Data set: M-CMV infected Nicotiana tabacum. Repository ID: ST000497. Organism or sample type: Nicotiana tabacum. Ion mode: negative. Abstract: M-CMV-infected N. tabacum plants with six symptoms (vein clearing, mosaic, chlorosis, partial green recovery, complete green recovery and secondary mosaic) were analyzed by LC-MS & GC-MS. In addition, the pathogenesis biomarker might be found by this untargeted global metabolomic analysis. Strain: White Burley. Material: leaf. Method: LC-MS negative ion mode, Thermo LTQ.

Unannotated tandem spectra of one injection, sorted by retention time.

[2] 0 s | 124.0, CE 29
**faint (≤ 10 %)** 104.7
**moderate (10–40 %)** 123.8
**intense (> 40 %)** 61.7	79.5

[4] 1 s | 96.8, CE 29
**faint (≤ 10 %)** 52.7
**intense (> 40 %)** 96.7

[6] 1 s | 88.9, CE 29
**faint (≤ 10 %)** 87.7
**intense (> 40 %)** 88.8

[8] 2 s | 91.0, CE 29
**faint (≤ 10 %)** 88.7
**intense (> 40 %)** 90.7

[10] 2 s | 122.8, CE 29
**faint (≤ 10 %)** 59.8	60.7	77.8	92.9	94.0	94.7	103.8	104.7	106.0
**intense (> 40 %)** 122.9

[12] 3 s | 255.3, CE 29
**faint (≤ 10 %)** 134.8	139.7	155.8	158.1	161.0	180.7	192.4	193.2	195.0	197.8	209.1	209.9	212.0	224.8	226.3	227.0	234.1	235.9	237.9	239.3
**moderate (10–40 %)** 211.1	236.9
**intense (> 40 %)** 255.2

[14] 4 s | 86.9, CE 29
**intense (> 40 %)** 86.3	86.9

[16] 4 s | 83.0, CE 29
**intense (> 40 %)** 82.7

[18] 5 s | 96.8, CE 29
**faint (≤ 10 %)** 52.7
**intense (> 40 %)** 96.6

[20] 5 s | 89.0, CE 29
**faint (≤ 10 %)** 88.0
**intense (> 40 %)** 88.8

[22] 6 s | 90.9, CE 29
**faint (≤ 10 %)** 88.8
**intense (> 40 %)** 90.8

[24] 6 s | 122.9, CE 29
**faint (≤ 10 %)** 77.8	92.9	94.1	103.8	104.8	107.7
**intense (> 40 %)** 122.8

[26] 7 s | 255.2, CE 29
**faint (≤ 10 %)** 110.9	133.8	135.0	136.8	140.7	193.0	195.0	199.2	211.9	213.1	214.8	226.2	227.3	229.7	235.0	238.1
**moderate (10–40 %)** 211.0
**intense (> 40 %)** 236.9	255.2

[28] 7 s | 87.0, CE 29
**moderate (10–40 %)** 85.9
**intense (> 40 %)** 86.9

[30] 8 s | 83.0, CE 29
**intense (> 40 %)** 82.8

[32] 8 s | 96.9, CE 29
**faint (≤ 10 %)** 52.8
**intense (> 40 %)** 96.7

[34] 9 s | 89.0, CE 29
**faint (≤ 10 %)** 87.9
**intense (> 40 %)** 88.9

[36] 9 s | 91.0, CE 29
**faint (≤ 10 %)** 71.0	88.8
**intense (> 40 %)** 90.9

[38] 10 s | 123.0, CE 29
**faint (≤ 10 %)** 58.7	59.7	77.8	79.8	90.0	90.9	92.9	93.9	103.9	105.9	108.0
**moderate (10–40 %)** 104.9
**intense (> 40 %)** 122.8

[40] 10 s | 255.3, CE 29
**faint (≤ 10 %)** 89.3	126.9	135.1	160.8	192.0	192.6	193.9	212.0	223.0	227.1	228.4
**moderate (10–40 %)** 171.0	211.1	236.3
**intense (> 40 %)** 237.0	255.4

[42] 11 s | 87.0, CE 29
**moderate (10–40 %)** 85.9
**intense (> 40 %)** 86.7

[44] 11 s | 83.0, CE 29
**faint (≤ 10 %)** 81.8
**intense (> 40 %)** 82.7

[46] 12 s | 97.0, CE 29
**faint (≤ 10 %)** 52.7
**intense (> 40 %)** 96.7

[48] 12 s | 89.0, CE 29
**faint (≤ 10 %)** 87.9
**intense (> 40 %)** 88.8

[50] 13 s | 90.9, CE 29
**faint (≤ 10 %)** 89.0
**intense (> 40 %)** 90.8

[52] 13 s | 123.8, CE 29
**faint (≤ 10 %)** 59.7	103.8	104.7
**moderate (10–40 %)** 123.9
**intense (> 40 %)** 61.6	79.6

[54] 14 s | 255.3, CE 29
**faint (≤ 10 %)** 108.0	129.2	138.9	153.0	153.8	155.4	157.1	164.9	172.1	174.0	185.8	194.8	197.1	208.2	209.0	210.0	213.1	220.9	226.9	228.0	230.8	246.8
**moderate (10–40 %)** 211.1	236.2	238.1
**intense (> 40 %)** 237.1	255.2

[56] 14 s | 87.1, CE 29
**faint (≤ 10 %)** 85.9
**intense (> 40 %)** 86.7

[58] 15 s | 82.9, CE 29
**faint (≤ 10 %)** 81.9
**intense (> 40 %)** 82.8

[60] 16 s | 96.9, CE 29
**faint (≤ 10 %)** 52.7
**intense (> 40 %)** 96.7

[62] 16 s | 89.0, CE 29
**faint (≤ 10 %)** 70.9
**intense (> 40 %)** 88.8

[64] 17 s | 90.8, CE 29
**faint (≤ 10 %)** 73.0
**intense (> 40 %)** 90.8

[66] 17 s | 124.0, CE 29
**faint (≤ 10 %)** 103.5	104.9
**moderate (10–40 %)** 123.7
**intense (> 40 %)** 61.7	79.6

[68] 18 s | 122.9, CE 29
**faint (≤ 10 %)** 59.8	60.9	77.8	89.0	92.8	94.0	104.0	104.9
**intense (> 40 %)** 122.9

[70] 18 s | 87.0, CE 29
**faint (≤ 10 %)** 85.8
**intense (> 40 %)** 86.7

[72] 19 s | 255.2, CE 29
**faint (≤ 10 %)** 83.9	134.1	181.2	192.0	194.1	195.3	198.9	209.3	210.9	222.0	225.1	226.1	231.8	234.5	238.3	242.0	251.3
**moderate (10–40 %)** 193.3	211.9	235.7
**intense (> 40 %)** 237.2	255.2

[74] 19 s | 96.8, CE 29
**faint (≤ 10 %)** 52.7
**intense (> 40 %)** 96.8

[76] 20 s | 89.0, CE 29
**intense (> 40 %)** 88.7

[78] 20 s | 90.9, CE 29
**faint (≤ 10 %)** 88.8
**intense (> 40 %)** 90.7

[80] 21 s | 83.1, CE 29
**intense (> 40 %)** 82.8

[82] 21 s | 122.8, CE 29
**faint (≤ 10 %)** 58.9	77.8	94.9	104.0
**moderate (10–40 %)** 59.9
**intense (> 40 %)** 123.0

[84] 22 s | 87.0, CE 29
**faint (≤ 10 %)** 85.8
**intense (> 40 %)** 86.7

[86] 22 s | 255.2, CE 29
**faint (≤ 10 %)** 127.0	132.8	142.0	155.0	155.9	170.8	194.2	200.0	209.1	210.1	211.1	212.1	227.0	232.6	234.3	238.1
**moderate (10–40 %)** 235.7	237.1
**intense (> 40 %)** 255.2

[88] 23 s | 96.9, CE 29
**faint (≤ 10 %)** 52.7
**intense (> 40 %)** 96.7

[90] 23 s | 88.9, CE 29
**faint (≤ 10 %)** 87.8
**intense (> 40 %)** 88.9

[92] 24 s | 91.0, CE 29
**faint (≤ 10 %)** 58.9	88.8
**intense (> 40 %)** 90.8

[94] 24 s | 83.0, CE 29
**moderate (10–40 %)** 82.2
**intense (> 40 %)** 82.8

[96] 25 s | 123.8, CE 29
**faint (≤ 10 %)** 91.7	103.8	104.9
**intense (> 40 %)** 61.7	79.6	123.9

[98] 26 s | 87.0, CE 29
**moderate (10–40 %)** 85.9
**intense (> 40 %)** 86.7

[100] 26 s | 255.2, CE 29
**faint (≤ 10 %)** 88.9	89.9	140.9	150.8	167.1	184.0	194.8	208.2	211.0	211.9	214.8	225.3	226.8	228.5	237.6	238.3	240.1
**intense (> 40 %)** 236.9	255.4

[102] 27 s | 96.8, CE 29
**faint (≤ 10 %)** 52.7
**intense (> 40 %)** 96.7
